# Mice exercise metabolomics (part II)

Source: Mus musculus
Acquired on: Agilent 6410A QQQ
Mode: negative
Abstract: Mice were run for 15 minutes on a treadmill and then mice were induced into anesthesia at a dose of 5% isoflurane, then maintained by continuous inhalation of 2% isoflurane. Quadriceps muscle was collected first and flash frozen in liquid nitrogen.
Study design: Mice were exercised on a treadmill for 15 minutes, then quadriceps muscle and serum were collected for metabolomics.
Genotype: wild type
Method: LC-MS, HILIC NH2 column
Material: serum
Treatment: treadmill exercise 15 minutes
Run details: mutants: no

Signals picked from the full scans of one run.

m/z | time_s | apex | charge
330.083 | 13 | 8.7e2 | -
326.028 | 14 | 8.1e2 | -
199.809 | 15 | 1.3e3 | -
225.085 | 16 | 8.7e2 | -
329.096 | 17 | 8.7e2 | -
235.183 | 21 | 1.3e3 | -
129.093 | 25 | 1.2e3 | -
287.913 | 26 | 8.4e2 | -
331.100 | 30 | 8.0e2 | -
345.095 | 33 | 1.1e3 | -
283.266 | 34 | 3.8e3 | -
230.987 | 34 | 9.0e2 | -
332.917 | 34 | 8.3e2 | -
241.217 | 36 | 8.8e2 | -
230.990 | 37 | 9.7e2 | -
141.018 | 38 | 1.1e3 | -
275.107 | 40 | 8.2e2 | -
329.091 | 42 | 1.2e3 | -
314.905 | 42 | 9.5e2 | -
417.074 | 44 | 1.9e3 | 1
258.922 | 45 | 2.3e3 | -
287.913 | 46 | 8.8e2 | -
325.023 | 47 | 1.7e3 | -
271.159 | 47 | 9.3e2 | -
208.071 | 48 | 2.1e3 | -
314.910 | 48 | 8.2e2 | -
331.105 | 48 | 8.1e2 | -
326.034 | 48 | 8.1e2 | -
227.202 | 50 | 1.5e3 | -
230.987 | 50 | 1.0e3 | -
160.843 | 51 | 8.7e2 | -
233.925 | 52 | 1.0e3 | -
241.220 | 53 | 8.9e2 | -
250.042 | 53 | 8.4e2 | -
330.978 | 55 | 1.0e3 | -
329.096 | 56 | 9.1e2 | -
325.024 | 57 | 1.5e3 | -
330.084 | 61 | 8.2e2 | -
316.063 | 62 | 9.7e2 | -
339.033 | 63 | 1.2e3 | -
